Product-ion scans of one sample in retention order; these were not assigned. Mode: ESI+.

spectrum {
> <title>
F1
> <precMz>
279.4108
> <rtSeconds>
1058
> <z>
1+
ProductMz	Height
149.162	61
181.211	2
201.081	17
205.102	28
219.121	100
243.212	2
261.148	2
}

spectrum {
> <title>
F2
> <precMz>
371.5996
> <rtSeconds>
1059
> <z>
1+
ProductMz	Height
147.165	100
148.837	3
157.086	5
173.211	3
181.148	4
205.188	2
228.179	6
241.199	45
259.247	70
265.242	10
284.960	3
327.274	2
355.129	13
}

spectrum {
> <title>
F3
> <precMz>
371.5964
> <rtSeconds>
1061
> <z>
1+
ProductMz	Height
129.145	100
147.118	57
183.180	3
240.836	2
241.237	13
259.278	44
313.051	3
353.307	2
354.275	3
355.150	11
362.273	2
}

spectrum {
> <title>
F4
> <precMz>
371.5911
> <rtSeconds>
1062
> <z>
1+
ProductMz	Height
147.168	100
157.115	5
177.211	2
204.211	5
241.204	24
246.273	7
259.308	46
282.210	2
325.836	7
326.930	3
354.315	7
355.149	27
}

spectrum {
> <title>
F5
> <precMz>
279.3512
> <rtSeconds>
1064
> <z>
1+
ProductMz	Height
131.148	3
149.127	72
167.080	3
194.054	3
201.084	20
205.129	34
214.992	4
219.166	100
223.215	3
228.273	4
242.867	3
}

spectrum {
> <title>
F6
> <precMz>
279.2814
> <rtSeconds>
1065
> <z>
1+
ProductMz	Height
148.023	4
149.141	100
177.053	2
201.063	16
205.183	36
217.117	3
219.107	65
220.211	5
222.211	6
237.210	9
250.211	4
261.226	6
}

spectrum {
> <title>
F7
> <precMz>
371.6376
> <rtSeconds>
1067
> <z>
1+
ProductMz	Height
129.155	100
147.128	50
241.056	7
241.254	4
259.319	47
312.930	3
356.180	2
}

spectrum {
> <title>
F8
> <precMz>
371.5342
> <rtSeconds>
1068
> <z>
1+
ProductMz	Height
129.156	100
147.144	39
147.957	3
240.842	6
241.245	19
259.258	26
353.438	3
355.130	6
}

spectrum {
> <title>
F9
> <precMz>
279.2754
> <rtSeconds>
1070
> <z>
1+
ProductMz	Height
149.114	73
173.055	3
191.179	4
201.097	12
205.049	22
215.082	5
219.145	100
223.213	11
235.179	4
261.148	4
}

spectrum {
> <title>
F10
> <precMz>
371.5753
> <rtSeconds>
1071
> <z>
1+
ProductMz	Height
147.140	100
241.249	47
259.225	47
311.867	3
334.867	2
353.336	3
355.180	9
}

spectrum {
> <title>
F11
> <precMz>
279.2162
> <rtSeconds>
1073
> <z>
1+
ProductMz	Height
149.146	48
167.169	3
201.108	23
205.143	23
219.136	100
223.273	4
237.992	2
247.180	3
}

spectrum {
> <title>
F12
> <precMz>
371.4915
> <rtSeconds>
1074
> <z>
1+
ProductMz	Height
128.867	5
147.178	100
148.177	7
241.224	33
259.301	83
311.148	3
343.023	3
353.305	6
355.158	14
}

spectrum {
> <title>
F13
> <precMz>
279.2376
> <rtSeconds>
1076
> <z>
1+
ProductMz	Height
149.133	63
201.189	16
205.146	17
215.148	7
219.138	100
223.133	2
237.971	8
261.242	5
}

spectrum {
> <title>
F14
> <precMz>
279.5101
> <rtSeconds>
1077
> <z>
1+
ProductMz	Height
149.140	44
167.054	3
173.130	4
179.023	4
187.242	5
191.086	3
201.095	18
204.934	5
205.184	17
209.242	4
215.090	3
219.108	100
220.088	5
243.225	3
261.086	2
}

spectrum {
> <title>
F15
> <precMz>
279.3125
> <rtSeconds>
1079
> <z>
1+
ProductMz	Height
149.128	88
167.117	4
201.071	36
204.808	15
205.083	24
219.105	100
221.120	6
223.179	13
237.241	3
249.211	8
261.228	31
}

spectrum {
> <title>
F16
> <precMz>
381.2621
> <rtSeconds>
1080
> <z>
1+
ProductMz	Height
129.117	6
149.117	7
157.128	9
163.133	13
169.175	8
171.198	13
179.147	13
181.194	17
183.111	13
187.217	26
197.224	47
199.121	19
201.188	20
205.157	11
215.182	85
217.135	7
225.157	27
243.196	100
261.220	62
275.216	20
279.127	9
293.223	12
}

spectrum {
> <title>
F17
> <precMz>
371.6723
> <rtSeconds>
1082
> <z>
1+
ProductMz	Height
147.170	100
147.940	3
148.889	7
151.148	3
165.181	2
241.281	38
259.253	40
283.241	2
292.023	2
299.745	2
354.149	2
355.042	5
}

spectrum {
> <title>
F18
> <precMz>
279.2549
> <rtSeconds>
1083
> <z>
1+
ProductMz	Height
149.117	52
157.086	4
167.119	8
173.180	6
175.148	2
186.179	4
201.061	11
205.127	26
219.117	100
223.203	5
233.086	5
263.273	2
}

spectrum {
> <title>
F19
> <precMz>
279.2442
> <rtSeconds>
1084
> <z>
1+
ProductMz	Height
149.100	100
167.179	2
172.023	4
187.179	2
191.132	4
201.073	12
205.139	28
209.148	6
215.180	4
219.159	76
243.173	11
261.177	5
}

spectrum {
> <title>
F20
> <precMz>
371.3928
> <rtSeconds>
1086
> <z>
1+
ProductMz	Height
129.164	100
147.161	57
240.886	10
241.273	18
259.236	37
355.074	14
}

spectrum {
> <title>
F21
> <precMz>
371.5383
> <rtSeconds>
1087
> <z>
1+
ProductMz	Height
111.144	44
129.171	100
147.158	98
241.215	19
259.255	52
265.055	6
283.211	2
355.106	5
356.274	3
}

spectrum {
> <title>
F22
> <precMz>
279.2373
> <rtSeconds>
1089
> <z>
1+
ProductMz	Height
149.099	66
167.068	2
173.211	3
201.240	14
205.078	21
205.228	6
219.132	100
242.900	3
261.145	7
}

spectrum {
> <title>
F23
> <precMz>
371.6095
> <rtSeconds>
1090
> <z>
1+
ProductMz	Height
129.150	100
147.173	60
241.190	25
259.264	34
303.304	2
355.139	5
}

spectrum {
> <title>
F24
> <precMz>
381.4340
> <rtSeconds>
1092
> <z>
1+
ProductMz	Height
149.193	12
159.204	14
161.173	14
163.177	11
165.095	7
169.196	22
181.126	34
187.172	14
197.176	55
199.220	15
201.124	21
205.217	7
215.222	51
217.193	12
219.149	7
225.177	35
229.174	8
233.140	9
243.164	100
261.206	82
275.193	40
293.239	22
}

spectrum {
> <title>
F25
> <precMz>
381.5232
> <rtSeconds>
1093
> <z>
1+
ProductMz	Height
135.148	8
155.172	7
163.202	11
169.193	17
171.202	10
173.161	11
179.162	10
181.208	38
187.097	12
197.116	17
199.185	16
201.221	10
205.192	8
207.115	9
215.151	58
225.198	16
233.201	10
243.176	100
261.199	82
275.207	24
279.210	13
293.236	28
}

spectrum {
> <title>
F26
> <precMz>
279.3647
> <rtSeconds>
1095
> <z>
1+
ProductMz	Height
149.124	58
191.178	3
195.148	3
201.162	13
205.163	20
219.154	100
220.086	4
233.119	4
}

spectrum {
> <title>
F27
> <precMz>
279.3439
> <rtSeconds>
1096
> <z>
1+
ProductMz	Height
149.128	66
201.163	12
205.174	19
219.139	100
}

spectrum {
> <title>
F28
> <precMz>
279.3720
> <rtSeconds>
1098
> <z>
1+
ProductMz	Height
149.121	83
201.134	15
205.159	31
219.163	100
237.996	2
243.040	8
261.267	10
}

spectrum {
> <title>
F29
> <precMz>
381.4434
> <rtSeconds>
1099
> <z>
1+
ProductMz	Height
149.180	8
157.159	8
161.189	6
163.149	10
173.158	12
179.156	11
181.179	37
187.166	11
197.184	40
199.192	22
201.198	25
205.195	17
215.182	51
225.187	37
235.086	5
243.186	100
247.204	11
261.184	78
275.188	39
279.168	6
293.182	12
363.284	7
}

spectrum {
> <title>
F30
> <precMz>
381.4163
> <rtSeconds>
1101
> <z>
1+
ProductMz	Height
149.148	5
159.201	10
165.110	5
179.108	12
181.186	23
183.174	5
197.156	38
199.201	12
201.114	10
205.060	9
215.207	56
219.208	7
225.191	26
243.184	100
247.221	13
257.229	8
261.163	96
275.202	41
279.174	11
293.197	17
331.273	5
363.179	5
}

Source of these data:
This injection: run type: blank; method: positive mode, ion trap
Dataset: C.lacinia e T. diversifolia
Keywords: LC-MS, Chlosyne lacinia, Tithonia diversifolia
